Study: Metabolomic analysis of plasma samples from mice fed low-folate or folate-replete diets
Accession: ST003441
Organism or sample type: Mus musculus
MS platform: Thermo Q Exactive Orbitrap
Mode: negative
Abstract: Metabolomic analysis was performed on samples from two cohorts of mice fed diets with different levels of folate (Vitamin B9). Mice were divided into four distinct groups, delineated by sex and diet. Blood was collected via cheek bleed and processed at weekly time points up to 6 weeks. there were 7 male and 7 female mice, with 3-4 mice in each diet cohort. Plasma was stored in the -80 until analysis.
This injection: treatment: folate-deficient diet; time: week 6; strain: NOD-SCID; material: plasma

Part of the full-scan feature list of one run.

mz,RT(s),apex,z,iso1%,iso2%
120.997,551,4.9e4,-,-,-
180.067,551,3.7e4,-,-,-
302.137,552,2.3e5,-,-,-
83.014,552,2.2e5,-,-,-
427.074,552,1.7e5,-,-,-
99.009,552,1.2e5,-,-,-
633.135,552,1.1e5,-,-,-
417.189,552,1.1e5,-,-,-
269.088,552,1.0e5,-,-,-
201.039,552,9.2e4,-,-,-
102.028,552,9.0e4,-,-,-
72.017,552,8.8e4,-,-,-
247.131,552,8.6e4,-,-,-
215.093,552,4.9e4,-,-,-
203.093,552,4.2e4,-,-,-
145.055,553,1.9e5,-,-,-
553.164,553,5.9e4,-,-,-
331.125,553,5.3e4,-,-,-
757.206,553,5.3e4,-,-,-
794.231,553,4.3e4,-,-,-
166.994,553,3.8e4,-,-,-
145.067,554,2.2e5,-,-,-
549.057,554,1.2e5,-,-,-
187.109,554,1.2e5,-,-,-
249.047,554,1.0e5,-,-,-
235.032,554,7.6e4,-,-,-
207.037,554,5.5e4,-,-,-
280.926,554,5.2e4,-,-,-
164.072,554,3.8e4,-,-,-
282.253,554,3.5e4,-,-,-
297.244,554,3.5e4,-,-,-
438.986,555,2.1e5,-,-,-
187.073,555,1.7e5,-,-,-
288.076,555,1.7e5,-,-,-
385.093,555,1.6e5,-,-,-
227.065,555,1.6e5,-,-,-
334.106,555,9.2e4,-,-,-
523.061,555,8.3e4,-,-,-
116.929,555,8.2e4,-,-,-
534.161,555,7.5e4,-,-,-
215.056,555,6.7e4,-,-,-
169.087,555,5.4e4,-,-,-
261.047,555,4.5e4,-,-,-
253.218,555,4.4e4,-,-,-
92.022,555,4.1e4,-,-,-
145.043,555,3.9e4,-,-,-
347.076,555,3.9e4,-,-,-
205.018,555,2.9e4,-,-,-
108.013,556,2.0e5,-,-,-
495.165,556,1.2e5,-,-,-
203.021,556,1.2e5,-,-,-
459.171,556,1.2e5,-,-,-
213.050,556,9.1e4,-,-,-
242.052,556,8.7e4,-,-,-
322.114,556,7.7e4,-,-,-
548.060,556,7.2e4,-,-,-
703.212,556,7.0e4,-,-,-
470.084,556,6.0e4,-,-,-
236.106,556,5.8e4,-,-,-
180.088,556,5.0e4,-,-,-
300.040,556,4.5e4,-,-,-
201.020,556,3.2e4,-,-,-
149.010,556,2.9e4,-,-,-
481.165,558,2.6e5,-,-,-
125.036,558,1.6e5,-,-,-
403.104,558,1.5e5,-,-,-
329.088,558,1.4e5,-,-,-
175.025,558,9.1e4,-,-,-
503.147,558,8.8e4,-,-,-
188.105,558,8.1e4,-,-,-
357.078,558,8.1e4,-,-,-
189.077,558,6.4e4,-,-,-
473.240,558,6.3e4,-,-,-
437.989,558,5.2e4,-,-,-
170.083,558,4.2e4,-,-,-
213.077,558,3.7e4,-,-,-
146.059,559,2.8e5,1,12,-
432.130,559,2.2e5,1,18,-
309.110,559,1.9e5,-,-,-
202.073,559,1.6e5,-,-,-
183.018,559,9.7e4,-,-,-
514.103,559,9.7e4,-,-,-
182.965,559,7.8e4,-,-,-
95.976,559,7.7e4,-,-,-
201.077,559,7.2e4,-,-,-
286.912,559,6.4e4,-,-,-
293.100,559,6.3e4,-,-,-
238.987,559,5.3e4,-,-,-
227.093,559,5.2e4,-,-,-
184.062,559,4.9e4,-,-,-
231.099,559,4.9e4,-,-,-
378.995,559,4.7e4,-,-,-
436.114,559,3.9e4,-,-,-
261.055,559,3.9e4,-,-,-
887.567,559,3.6e4,-,-,-
671.200,559,3.5e4,-,-,-
491.125,559,3.2e4,-,-,-
84.046,559,3.2e4,-,-,-
286.061,560,2.5e5,-,-,-
321.081,560,2.3e5,-,-,-
460.111,560,2.1e5,-,-,-
166.018,560,8.1e4,-,-,-
265.148,560,7.1e4,-,-,-
142.999,560,6.5e4,-,-,-
217.072,560,6.3e4,-,-,-
438.116,560,6.2e4,-,-,-
174.017,560,6.2e4,-,-,-
460.026,560,6.1e4,-,-,-
458.127,560,5.9e4,-,-,-
280.237,560,4.1e4,-,-,-
342.135,560,2.9e4,-,-,-
123.009,560,2.6e4,-,-,-
173.046,561,1.8e5,-,-,-
308.033,561,1.2e5,-,-,-
140.072,561,1.1e5,-,-,-
270.077,561,5.9e4,-,-,-
229.072,561,5.4e4,-,-,-
199.098,561,5.1e4,-,-,-
155.071,561,4.4e4,-,-,-
118.041,561,3.3e4,-,-,-
192.024,561,3.1e4,-,-,-
301.060,561,2.5e4,-,-,-
140.036,561,2.4e4,-,-,-
439.056,562,2.1e5,-,-,-
124.001,562,1.5e5,-,-,-
114.936,562,1.2e5,-,-,-
482.093,562,1.2e5,-,-,-
216.831,562,9.9e4,-,-,-
492.121,562,9.4e4,-,-,-
607.108,562,8.6e4,-,-,-
417.062,562,6.3e4,-,-,-
158.127,562,4.7e4,-,-,-
134.048,562,4.6e4,-,-,-
364.038,562,4.5e4,-,-,-
434.125,562,4.3e4,-,-,-
100.041,562,4.0e4,-,-,-
377.003,562,3.6e4,-,-,-
137.987,562,2.7e4,-,-,-
486.023,563,1.6e5,-,-,-
564.999,563,1.3e5,-,-,-
272.008,563,1.2e5,-,-,-
314.041,563,1.2e5,-,-,-
103.999,563,7.3e4,-,-,-
433.039,563,5.8e4,-,-,-
586.053,563,5.7e4,-,-,-
203.057,563,5.2e4,-,-,-
398.003,563,3.3e4,-,-,-
228.994,563,3.3e4,-,-,-
219.182,563,3.2e4,-,-,-
580.973,563,3.0e4,-,-,-
213.186,563,2.6e4,-,-,-
102.020,563,2.4e4,-,-,-
250.026,565,4.6e4,-,-,-
308.025,565,3.2e4,-,-,-
273.000,566,2.3e5,-,-,-
251.018,566,9.8e4,-,-,-
408.045,566,7.0e4,-,-,-
485.026,566,6.4e4,-,-,-
585.127,566,6.1e4,-,-,-
558.987,566,5.4e4,-,-,-
137.025,566,4.6e4,-,-,-
537.007,566,4.0e4,-,-,-
299.026,566,3.4e4,-,-,-
292.047,566,2.9e4,-,-,-
82.030,566,2.8e4,-,-,-
521.034,567,2.8e5,1,13,23
212.835,567,2.1e5,-,-,-
543.018,567,1.7e5,-,-,-
124.016,567,1.0e5,-,-,-
123.969,567,1.0e5,-,-,-
646.051,567,9.0e4,-,-,-
749.086,567,7.1e4,-,-,-
793.048,567,6.7e4,-,-,-
461.157,567,6.3e4,-,-,-
896.083,567,6.1e4,-,-,-
411.985,567,6.0e4,-,-,-
473.164,567,5.9e4,-,-,-
303.234,567,5.3e4,-,-,-
874.101,567,4.8e4,-,-,-
418.115,567,4.2e4,-,-,-
187.098,567,3.8e4,-,-,-
106.981,567,2.9e4,-,-,-
93.001,567,2.5e4,-,-,-
124.044,568,1.6e5,-,-,-
624.069,568,1.1e5,-,-,-
404.105,568,9.8e4,-,-,-
218.067,568,9.2e4,-,-,-
613.123,568,6.1e4,-,-,-
848.604,568,5.5e4,-,-,-
591.140,568,4.7e4,-,-,-
648.077,568,4.2e4,-,-,-
167.108,568,4.2e4,-,-,-
336.142,568,4.0e4,-,-,-
374.038,568,4.0e4,-,-,-
629.092,568,4.0e4,-,-,-
245.013,568,3.2e4,-,-,-
223.134,568,3.0e4,-,-,-
732.125,568,3.0e4,-,-,-
690.012,568,2.9e4,-,-,-
214.833,569,2.4e5,-,-,-
286.978,569,2.3e5,-,-,-
113.036,569,2.1e5,-,-,-
396.007,569,1.1e5,-,-,-
391.104,569,8.5e4,-,-,-
771.068,569,8.1e4,-,-,-
299.970,569,7.2e4,-,-,-
668.033,569,6.1e4,-,-,-
363.092,569,5.8e4,-,-,-
821.579,569,5.8e4,-,-,-
311.110,569,5.5e4,-,-,-
257.079,569,5.5e4,-,-,-
357.940,569,5.4e4,-,-,-
419.997,569,5.1e4,-,-,-
487.024,569,5.0e4,-,-,-
433.975,569,4.5e4,-,-,-
112.052,569,4.3e4,-,-,-
815.030,569,3.6e4,-,-,-
77.970,569,3.5e4,-,-,-
431.092,569,3.5e4,-,-,-
566.996,569,3.1e4,-,-,-
289.003,569,3.1e4,-,-,-
544.101,569,3.1e4,-,-,-
122.033,569,2.5e4,-,-,-
207.990,569,2.4e4,-,-,-
125.005,570,2.1e5,-,-,-
266.089,570,1.3e5,-,-,-
206.011,570,9.6e4,-,-,-
329.125,570,9.1e4,-,-,-
479.925,570,8.5e4,-,-,-
396.020,570,6.8e4,-,-,-
488.106,570,6.2e4,-,-,-
270.096,570,4.0e4,-,-,-
400.951,570,3.6e4,-,-,-
288.975,570,3.5e4,-,-,-
181.087,570,3.5e4,-,-,-
236.078,570,3.2e4,-,-,-
425.041,570,2.7e4,-,-,-
312.732,570,2.5e4,-,-,-
401.947,572,1.4e5,1,21,-
115.004,572,1.2e5,-,-,-
819.564,572,6.2e4,-,-,-
273.008,572,4.1e4,-,-,-
297.244,572,2.7e4,-,-,-
164.000,573,1.6e5,-,-,-
124.014,573,1.5e5,-,-,-
170.834,573,1.3e5,-,-,-
310.997,573,8.5e4,-,-,-
123.972,573,8.1e4,-,-,-
218.011,573,8.0e4,-,-,-
298.973,573,7.2e4,-,-,-
243.019,573,4.7e4,-,-,-
305.012,573,4.1e4,-,-,-
435.917,573,3.6e4,-,-,-
153.028,573,3.3e4,-,-,-
254.104,573,3.2e4,-,-,-
185.119,573,3.1e4,-,-,-
217.812,573,2.7e4,-,-,-
200.057,573,2.4e4,-,-,-
313.051,574,9.1e4,-,-,-
419.958,574,9.0e4,-,-,-
168.837,574,8.3e4,-,-,-
211.098,574,4.4e4,-,-,-
508.005,574,4.1e4,-,-,-
353.008,574,3.3e4,-,-,-
172.993,574,3.3e4,-,-,-
174.829,574,3.2e4,-,-,-
127.015,574,2.6e4,-,-,-
453.928,575,1.2e5,1,20,23
278.043,575,1.1e5,-,-,-
238.109,575,1.1e5,-,-,-
193.036,575,6.2e4,-,-,-
202.120,575,5.4e4,-,-,-
300.025,575,3.1e4,-,-,-
239.093,575,2.8e4,-,-,-
116.900,575,2.6e4,-,-,-
409.100,575,2.4e4,-,-,-
842.562,575,2.4e4,-,-,-
222.044,576,1.3e5,-,-,-
218.811,576,6.6e4,-,-,-
216.811,576,5.9e4,-,-,-
376.969,576,4.5e4,-,-,-
319.955,576,3.7e4,-,-,-
191.995,576,3.1e4,-,-,-
145.051,577,1.6e5,-,-,-
162.049,577,8.7e4,-,-,-
269.965,577,6.7e4,-,-,-
220.808,577,6.7e4,-,-,-
298.990,577,5.7e4,-,-,-
170.046,577,5.2e4,-,-,-
218.807,577,4.7e4,-,-,-
280.980,577,3.8e4,-,-,-
170.083,577,3.2e4,-,-,-
219.809,577,2.7e4,-,-,-
265.020,579,5.5e4,-,-,-
114.902,579,4.7e4,-,-,-
144.067,579,4.7e4,-,-,-
301.059,579,4.3e4,-,-,-
94.984,579,3.7e4,-,-,-
214.810,579,3.5e4,-,-,-
215.812,579,3.1e4,-,-,-
141.017,579,3.0e4,-,-,-
241.145,579,2.9e4,-,-,-
134.961,579,2.5e4,-,-,-
239.023,579,2.5e4,-,-,-
225.100,580,2.0e5,1,13,-
337.079,580,8.8e4,-,-,-
209.935,580,3.8e4,-,-,-
320.896,580,2.6e4,-,-,-
247.082,580,2.5e4,-,-,-
207.037,581,3.8e4,-,-,-
597.602,581,3.3e4,-,-,-
268.902,581,3.0e4,-,-,-
473.240,581,2.7e4,-,-,-
382.990,581,2.4e4,-,-,-
153.018,581,2.4e4,-,-,-
324.094,582,2.7e5,1,15,-
239.066,582,4.7e4,-,-,-
217.083,583,2.2e5,1,10,-
86.025,583,5.6e4,-,-,-
329.031,583,5.0e4,-,-,-
204.052,583,4.2e4,-,-,-
161.057,583,4.1e4,-,-,-
243.063,583,3.5e4,-,-,-
206.950,583,2.6e4,-,-,-
251.032,585,1.6e5,-,-,-
272.087,585,9.1e4,-,-,-
264.109,585,6.1e4,-,-,-
261.073,585,4.5e4,-,-,-
205.072,585,4.4e4,-,-,-
255.040,585,4.4e4,-,-,-
111.020,585,3.9e4,-,-,-
199.073,585,3.5e4,-,-,-
221.082,585,2.6e4,-,-,-
896.910,586,1.6e5,2,78,-
340.068,586,1.6e5,-,-,-
265.083,586,9.6e4,-,-,-
337.968,586,7.1e4,-,-,-
144.028,586,6.9e4,-,-,-
231.982,586,5.8e4,-,-,-
311.902,586,3.0e4,-,-,-
153.092,586,2.8e4,-,-,-
159.993,586,2.7e4,-,-,-
260.918,586,2.7e4,-,-,-
433.058,586,2.6e4,-,-,-
413.086,586,2.6e4,-,-,-
271.975,586,2.4e4,-,-,-
235.067,587,1.7e5,-,-,-
355.979,587,1.6e5,1,18,-
308.043,587,9.4e4,-,-,-
279.000,587,6.5e4,-,-,-
446.153,587,5.5e4,-,-,-
182.013,587,5.0e4,-,-,-
359.986,587,4.4e4,-,-,-
279.998,587,4.2e4,-,-,-
315.124,587,4.0e4,-,-,-
144.016,587,2.9e4,-,-,-
188.000,587,2.8e4,-,-,-
287.912,587,2.8e4,-,-,-
74.025,588,1.8e5,-,-,-
282.008,588,1.8e5,-,-,-
288.106,588,1.2e5,-,-,-
77.029,588,4.3e4,-,-,-
307.115,588,4.2e4,-,-,-
215.093,588,3.7e4,-,-,-
134.048,588,2.8e4,-,-,-
136.041,588,2.5e4,-,-,-
294.889,588,2.5e4,-,-,-
538.003,589,5.5e4,-,-,-
145.992,589,3.2e4,-,-,-
341.072,589,3.0e4,-,-,-
364.890,589,2.9e4,-,-,-
135.971,589,2.6e4,-,-,-
148.062,589,2.5e4,-,-,-
142.999,589,2.5e4,-,-,-
364.038,589,2.4e4,-,-,-
239.141,591,1.2e5,-,-,-
382.101,591,1.1e5,-,-,-
189.041,591,5.6e4,-,-,-
293.043,591,4.7e4,-,-,-
898.413,591,3.5e4,-,-,-
126.056,591,3.0e4,-,-,-
295.053,591,2.6e4,-,-,-
301.114,592,1.1e5,-,-,-
146.040,592,5.0e4,-,-,-
184.002,592,3.9e4,-,-,-
260.078,592,3.2e4,-,-,-
273.071,592,3.2e4,-,-,-
483.138,592,2.9e4,-,-,-
285.135,592,2.7e4,-,-,-
214.035,593,6.3e4,-,-,-
294.766,593,5.2e4,-,-,-
152.054,593,4.1e4,-,-,-
305.121,593,3.7e4,-,-,-
211.025,593,3.5e4,-,-,-
262.057,593,3.3e4,-,-,-
357.135,593,3.2e4,-,-,-
355.068,593,3.0e4,-,-,-
273.992,593,2.9e4,-,-,-
107.067,594,1.4e5,-,-,-
365.106,594,1.0e5,-,-,-
